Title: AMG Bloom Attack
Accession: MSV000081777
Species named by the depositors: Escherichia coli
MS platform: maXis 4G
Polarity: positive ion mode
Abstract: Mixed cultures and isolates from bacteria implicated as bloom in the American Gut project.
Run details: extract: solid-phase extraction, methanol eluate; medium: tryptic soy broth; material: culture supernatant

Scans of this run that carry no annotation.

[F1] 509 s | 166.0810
- MAIN PEAKS, 25-100%: 124.074 166.081
- OTHER PEAKS, 0-25%: 83.059 84.036 107.051 108.058 110.065 122.016 123.076 125.061 126.025 134.075 148.072 149.054 150.041 150.062 164.108

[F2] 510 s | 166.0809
- MAIN PEAKS, 25-100%: 124.073 166.080
- OTHER PEAKS, 0-25%: 81.037 83.051 84.039 108.039 110.050 120.068 122.064 124.861 125.060 125.076 136.959 139.105 146.938 148.070 149.057 149.072 149.092

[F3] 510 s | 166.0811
- MAIN PEAKS, 25-100%: 124.075 166.082
- OTHER PEAKS, 0-25%: 83.059 84.036 85.032 107.048 109.031 109.063 120.066 120.965 123.065 124.947 125.033 125.057 125.076 135.077 139.067 139.105 148.073 149.060

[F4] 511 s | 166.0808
- MAIN PEAKS, 25-100%: 124.075 166.082
- OTHER PEAKS, 0-25%: 80.933 83.057 84.036 85.028 109.028 109.061 111.081 120.059 120.084 123.062 123.077 125.071 126.064 126.090 134.087 139.105 148.069 149.070 151.076

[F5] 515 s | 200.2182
- MAIN PEAKS, 25-100%: 200.218
- OTHER PEAKS, 0-25%: 133.962 147.060 159.956 173.064 177.049 177.948 196.949

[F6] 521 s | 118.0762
- MAIN PEAKS, 25-100%: 118.076
- OTHER PEAKS, 0-25%: 75.049

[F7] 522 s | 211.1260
- MAIN PEAKS, 25-100%: 168.063 211.127
- OTHER PEAKS, 0-25%: 85.091 86.086 97.094 114.085 115.084 119.049 127.074 127.108 137.060 145.069 150.050 151.068 153.113 154.059 155.141 170.176 182.055 183.133 185.194 190.072

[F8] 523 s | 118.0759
- MAIN PEAKS, 25-100%: 118.075
- OTHER PEAKS, 0-25%: 116.944 117.042 117.103 117.954

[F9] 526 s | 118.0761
- MAIN PEAKS, 25-100%: 118.077
- OTHER PEAKS, 0-25%: 99.503

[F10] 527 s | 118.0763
- MAIN PEAKS, 25-100%: 118.076
- OTHER PEAKS, 0-25%: 76.927 92.931 100.052

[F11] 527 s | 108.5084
- MAIN PEAKS, 25-100%: 98.007 108.510

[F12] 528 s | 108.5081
- MAIN PEAKS, 25-100%: 96.003

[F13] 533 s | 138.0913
- MAIN PEAKS, 25-100%: 138.093
- OTHER PEAKS, 0-25%: 80.941 82.059 96.017 116.962 120.034 123.076

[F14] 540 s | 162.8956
- MAIN PEAKS, 25-100%: 80.043 82.047 105.060 110.073 116.964 116.987 123.086 127.965 131.063 133.068 134.953 134.971 148.075 151.981
- OTHER PEAKS, 0-25%: 147.083

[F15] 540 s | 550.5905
- MAIN PEAKS, 25-100%: 550.590
- OTHER PEAKS, 0-25%: 85.092 153.047 184.878 190.883 216.917 221.121 296.312 296.366 298.193 298.328 299.326 305.111 310.310 321.224 344.736 488.742 512.964 540.974 548.279

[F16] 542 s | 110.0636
- MAIN PEAKS, 25-100%: 110.064
- OTHER PEAKS, 0-25%: 96.999 106.007

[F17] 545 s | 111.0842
- MAIN PEAKS, 25-100%: 97.002 106.006 111.084
- OTHER PEAKS, 0-25%: 87.998 97.998 105.945 107.006

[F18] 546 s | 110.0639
- MAIN PEAKS, 25-100%: 110.064
- OTHER PEAKS, 0-25%: 82.060 87.997 93.039 97.003 106.009

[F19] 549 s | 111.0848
- MAIN PEAKS, 25-100%: 87.998 97.003 106.006 111.085
- OTHER PEAKS, 0-25%: 88.060 88.997 93.036 97.997 99.000 107.007

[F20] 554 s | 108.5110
- MAIN PEAKS, 25-100%: 98.944 108.509

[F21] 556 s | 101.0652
- MAIN PEAKS, 25-100%: 101.065 101.102
- OTHER PEAKS, 0-25%: 100.073

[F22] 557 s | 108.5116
- MAIN PEAKS, 25-100%: 93.048

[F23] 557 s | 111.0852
- MAIN PEAKS, 25-100%: 97.005 111.084
- OTHER PEAKS, 0-25%: 87.998 98.002 100.008 106.009 107.005 109.017

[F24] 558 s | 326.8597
- MAIN PEAKS, 25-100%: 90.973
- OTHER PEAKS, 0-25%: 122.052 131.074 137.079 140.901 147.093 158.957 180.860 195.098 198.174 234.084 244.113 253.854 261.883 264.878 267.055 272.118 279.884 283.030 283.111 284.069 325.243

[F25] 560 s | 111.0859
- MAIN PEAKS, 25-100%: 97.004 111.086
- OTHER PEAKS, 0-25%: 88.997 94.039 94.973 105.941 106.010

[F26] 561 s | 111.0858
- MAIN PEAKS, 25-100%: 111.087
- OTHER PEAKS, 0-25%: 86.057 88.000 88.996 97.003 106.010 109.016

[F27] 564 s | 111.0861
- MAIN PEAKS, 25-100%: 97.005 111.086
- OTHER PEAKS, 0-25%: 94.036 96.006 98.002 106.009 107.006

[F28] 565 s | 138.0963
- MAIN PEAKS, 25-100%: 138.098
- OTHER PEAKS, 0-25%: 80.945 85.072 96.074 98.069 99.084 111.046 120.039 121.068

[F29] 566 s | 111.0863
- MAIN PEAKS, 25-100%: 111.086
- OTHER PEAKS, 0-25%: 84.053 87.999 88.997 97.003 98.000 102.953 106.013 107.009

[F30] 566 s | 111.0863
- MAIN PEAKS, 25-100%: 97.005 111.086
- OTHER PEAKS, 0-25%: 82.930 94.059 106.009 107.006

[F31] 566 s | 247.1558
- MAIN PEAKS, 25-100%: 124.080 148.082
- OTHER PEAKS, 0-25%: 80.944 107.057 119.055 125.086 134.944 146.062 148.060 149.086 161.108 163.956 165.104 181.972 188.986 190.092 190.128 202.110 205.089 206.103 206.127 230.161

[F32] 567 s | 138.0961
- MAIN PEAKS, 25-100%: 138.097
- OTHER PEAKS, 0-25%: 79.017 122.054 122.082

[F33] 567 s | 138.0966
- MAIN PEAKS, 25-100%: 138.096
- OTHER PEAKS, 0-25%: 80.917 95.064 96.064 97.071 98.088 116.966 120.059 120.076 121.065

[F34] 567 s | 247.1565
- MAIN PEAKS, 25-100%: 124.082
- OTHER PEAKS, 0-25%: 80.945 107.046 124.061 125.086 131.052 148.080 149.073 151.113 161.023 163.116 175.094 191.048 201.093 247.152

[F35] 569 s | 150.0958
- MAIN PEAKS, 25-100%: 150.095
- OTHER PEAKS, 0-25%: 80.944 90.971 93.038 106.055 109.072 110.062 116.965 121.071 123.082 133.075 134.052

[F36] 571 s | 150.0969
- MAIN PEAKS, 25-100%: 150.097
- OTHER PEAKS, 0-25%: 80.945 84.077 93.041 109.072 110.054 110.092 123.085 132.076 133.064 133.084 142.057

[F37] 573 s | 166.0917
- MAIN PEAKS, 25-100%: 124.081 166.091
- OTHER PEAKS, 0-25%: 84.039 84.052 95.058 107.007 107.964 120.075 122.065 123.042 123.087 125.082 126.098 126.150 127.045 139.116 148.080 149.061

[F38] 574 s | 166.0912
- MAIN PEAKS, 25-100%: 124.082 166.092
- OTHER PEAKS, 0-25%: 80.046 82.023 82.061 82.940 83.057 84.036 106.058 109.065 122.069 124.038 125.067 126.061 137.101 139.089 139.118 148.079 149.068 149.101 152.955

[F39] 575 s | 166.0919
- MAIN PEAKS, 25-100%: 124.082 166.092
- OTHER PEAKS, 0-25%: 83.060 84.044 85.034 107.058 108.051 109.086 119.950 120.073 123.089 123.113 124.053 125.064 127.081 139.070 139.111 147.089 148.082 149.067 149.090

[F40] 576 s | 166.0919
- MAIN PEAKS, 25-100%: 124.083 166.093
- OTHER PEAKS, 0-25%: 80.945 81.036 83.027 84.041 86.059 94.011 110.070 123.092 124.018 124.158 125.068 125.085 126.058 135.081 143.090 148.079 150.085 151.116

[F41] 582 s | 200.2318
- MAIN PEAKS, 25-100%: 200.231
- OTHER PEAKS, 0-25%: 105.064 114.955 119.054 128.138 140.133 155.055 159.091 166.967 175.031 187.083

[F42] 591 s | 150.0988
- MAIN PEAKS, 25-100%: 150.100
- OTHER PEAKS, 0-25%: 109.067 111.048 123.051 123.077 133.070 135.046 135.089 148.052

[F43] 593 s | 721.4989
- MAIN PEAKS, 25-100%: 685.424
- OTHER PEAKS, 0-25%: 90.965 140.064 147.077 147.116 216.919 251.044 289.203 327.072 439.194 440.208 495.248 496.264 551.323 607.374 608.393 660.442 663.441 664.455 685.347 685.501 686.428

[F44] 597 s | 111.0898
- MAIN PEAKS, 25-100%: 111.089
- OTHER PEAKS, 0-25%: 106.014

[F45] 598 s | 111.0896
- MAIN PEAKS, 25-100%: 111.090
- OTHER PEAKS, 0-25%: 82.062 84.059 96.070 97.010 98.007 106.011

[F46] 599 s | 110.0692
- MAIN PEAKS, 25-100%: 110.070
- OTHER PEAKS, 0-25%: 74.936 106.014

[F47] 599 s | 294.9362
- MAIN PEAKS, 25-100%: 90.975 158.960
- OTHER PEAKS, 0-25%: 111.121 171.022 172.096 176.972 195.092 205.075 207.026 223.096 226.946 237.104 238.117 240.113 250.117 251.128 252.265 253.028 254.165 271.048 293.135 293.202

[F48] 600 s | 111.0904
- MAIN PEAKS, 25-100%: 111.090
- OTHER PEAKS, 0-25%: 106.013

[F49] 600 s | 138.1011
- MAIN PEAKS, 25-100%: 138.100
- OTHER PEAKS, 0-25%: 79.053 84.081 97.052 97.070 107.062 119.056 120.052 121.063 122.064 123.077

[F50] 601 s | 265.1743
- MAIN PEAKS, 25-100%: 124.085 148.085 165.112 206.138 207.123
- OTHER PEAKS, 0-25%: 84.045 101.071 107.060 126.065 128.950 142.095 146.077 149.079 150.085 156.162 165.076 166.097 167.100 197.083 208.121 247.172 265.176

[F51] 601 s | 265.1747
- MAIN PEAKS, 25-100%: 148.086 165.113 206.138 207.123
- OTHER PEAKS, 0-25%: 83.043 83.058 94.948 108.080 118.086 124.084 125.039 125.079 142.097 149.088 166.096 167.094 199.006 206.084 207.072 208.126 209.123 246.092

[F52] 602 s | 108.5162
- MAIN PEAKS, 25-100%: 87.004 96.010 97.008 106.013
- OTHER PEAKS, 0-25%: 77.996 86.934 88.005 91.103 91.940 93.005 95.012 96.920 98.016 105.011

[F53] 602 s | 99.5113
- MAIN PEAKS, 25-100%: 97.008
- OTHER PEAKS, 0-25%: 74.944 78.995 87.003 88.004 89.002 89.950 89.999 95.994 96.009 97.049 97.094 98.007

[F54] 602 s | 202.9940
- MAIN PEAKS, 25-100%: 133.974 135.989 151.986 179.978 180.982 197.989
- OTHER PEAKS, 0-25%: 91.964 93.958 115.963 116.971 119.958 130.950 134.968 143.972 149.963 161.971 167.978 174.997 178.968 181.977 196.969 199.976

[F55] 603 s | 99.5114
- MAIN PEAKS, 25-100%: 88.003 97.008
- OTHER PEAKS, 0-25%: 74.937 78.999 87.003 89.003 90.946 92.947 93.996 96.008 98.005

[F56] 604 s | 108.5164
- MAIN PEAKS, 25-100%: 87.003 96.008
- OTHER PEAKS, 0-25%: 77.998 81.934 86.005 87.083 88.005 88.023 89.940 90.946 94.003 95.013 95.979 96.116 97.009 97.030 98.014 98.955 99.011 104.017 105.012 106.013

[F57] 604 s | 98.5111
- MAIN PEAKS, 25-100%: 87.002 96.008 97.008
- OTHER PEAKS, 0-25%: 77.997 86.004 87.979 88.002 88.051 89.001 89.965 90.947 95.008

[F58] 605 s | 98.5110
- MAIN PEAKS, 25-100%: 87.004 96.009
- OTHER PEAKS, 0-25%: 74.937 77.996 78.996 86.004 86.878 88.003 88.952 90.949 91.058 97.006

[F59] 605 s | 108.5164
- MAIN PEAKS, 25-100%: 87.003 96.008
- OTHER PEAKS, 0-25%: 77.984 80.929 82.993 86.006 88.019 89.932 90.951 94.010 95.012 96.124 97.027 97.950 98.013 99.012 104.036 105.013 106.012 106.982

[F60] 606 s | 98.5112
- MAIN PEAKS, 25-100%: 87.003 96.009
- OTHER PEAKS, 0-25%: 77.997 82.998 86.004 88.005 88.954 90.945 92.873 95.009 96.109 97.009
